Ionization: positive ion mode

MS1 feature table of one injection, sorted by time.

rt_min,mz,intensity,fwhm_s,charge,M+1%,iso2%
16.44,522.508,9.4e1,5,-,-,-
16.44,158.964,6.9e1,4,-,-,-
16.44,561.507,6.1e1,6,-,-,-
16.44,555.554,5.8e1,4,-,-,-
16.44,518.457,5.4e1,4,-,-,-
16.44,464.408,2.5e1,5,-,-,-
16.45,644.595,9.1e1,4,-,-,-
16.45,633.616,8.7e1,6,-,-,-
16.45,690.693,8.6e1,9,-,-,-
16.45,539.539,7.5e1,5,-,-,-
16.45,549.519,6.8e1,3,-,-,-
16.45,186.980,3.0e1,8,-,-,-
16.46,603.549,7.9e1,5,-,-,-
16.46,673.665,5.6e1,9,-,-,-
16.46,749.599,3.6e1,5,-,-,-
16.47,579.563,1.0e2,8,-,-,-
16.47,692.690,6.9e1,3,-,-,-
16.48,766.751,3.4e1,4,-,-,-
16.49,565.567,1.0e2,6,-,-,-
16.49,397.325,9.3e1,5,-,-,-
16.49,637.636,8.8e1,4,-,-,-
16.49,553.556,8.6e1,3,-,-,-
16.49,670.627,8.3e1,8,-,-,-
16.49,694.708,6.4e1,5,-,-,-
16.50,631.602,8.3e1,4,-,-,-
16.50,629.593,6.7e1,3,-,-,-
16.50,115.088,5.6e1,11,-,-,-
16.50,705.688,4.1e1,3,-,-,-
16.51,621.608,1.0e2,8,-,-,-
16.51,265.971,7.8e1,5,-,-,-
16.51,706.530,2.1e1,4,-,-,-
16.52,623.620,1.0e2,4,-,-,-
16.52,642.596,8.3e1,9,-,-,-
16.52,740.705,3.2e1,5,-,-,-
16.52,697.643,2.8e1,6,-,-,-
16.52,143.965,2.8e1,3,-,-,-
16.52,672.645,9.5e1,5,-,-,-
16.52,688.668,9.3e1,3,-,-,-
16.52,549.509,6.3e1,2,-,-,-
16.52,641.599,5.6e1,5,-,-,-
16.52,468.444,4.1e1,7,-,-,-
16.52,186.984,2.6e1,3,-,-,-
16.53,629.542,4.3e1,5,-,-,-
16.53,728.799,3.1e1,6,-,-,-
16.53,452.409,1.7e1,4,-,-,-
16.54,526.530,1.0e2,5,-,-,-
16.54,362.935,6.2e1,4,-,-,-
16.54,653.668,4.9e1,5,-,-,-
16.54,102.090,4.5e1,8,-,-,-
16.54,484.492,4.4e1,4,-,-,-
16.54,557.454,2.2e1,4,-,-,-
16.55,144.986,9.6e1,13,-,-,-
16.55,535.491,5.7e1,4,-,-,-
16.57,534.500,9.4e1,5,-,-,-
16.57,609.614,8.0e1,4,-,-,-
16.57,498.500,5.9e1,5,-,-,-
16.57,486.506,3.5e1,4,-,-,-
16.57,733.735,2.8e1,4,-,-,-
16.57,488.396,2.6e1,4,-,-,-
16.58,519.454,3.4e1,4,-,-,-
16.59,674.673,9.3e1,4,-,-,-
16.59,642.606,7.4e1,5,-,-,-
16.59,770.834,4.9e1,6,-,-,-
16.59,492.452,3.5e1,4,-,-,-
16.60,567.577,9.5e1,8,-,-,-
16.60,614.562,6.8e1,6,-,-,-
16.60,146.987,6.0e1,15,-,-,-
16.60,732.716,4.7e1,5,-,-,-
16.60,671.610,4.7e1,5,-,-,-
16.61,469.942,4.1e1,4,-,-,-
16.61,626.547,3.7e1,6,-,-,-
16.61,407.322,2.6e1,5,-,-,-
16.62,692.703,8.4e1,3,-,-,-
16.62,680.689,6.8e1,3,-,-,-
16.62,633.587,8.1e1,3,-,-,-
16.62,406.335,7.8e1,10,-,-,-
16.62,566.892,5.8e1,4,-,-,-
16.62,742.711,3.7e1,3,-,-,-
16.62,557.550,3.2e1,6,-,-,-
16.63,651.659,5.9e1,7,-,-,-
16.63,484.476,3.9e1,4,-,-,-
16.64,510.507,9.5e1,16,-,-,-
16.64,611.615,6.6e1,4,-,-,-
16.64,525.528,5.7e1,3,-,-,-
16.65,603.567,8.2e1,10,-,-,-
16.65,654.608,7.1e1,3,-,-,-
16.65,103.957,2.2e1,6,-,-,-
16.67,158.971,1.0e2,7,-,-,-
16.67,506.476,6.6e1,4,-,-,-
16.67,805.550,4.4e1,4,-,-,-
16.67,149.022,2.6e1,5,-,-,-
16.68,589.554,7.5e1,8,-,-,-
16.68,609.609,9.6e1,4,-,-,-
16.68,496.490,8.2e1,7,-,-,-
16.68,629.580,6.7e1,6,-,-,-
16.69,560.531,9.8e1,5,-,-,-
16.69,638.636,9.7e1,5,-,-,-
16.69,517.477,2.5e1,5,-,-,-
16.69,149.940,1.7e1,7,-,-,-
16.71,560.518,9.4e1,6,-,-,-
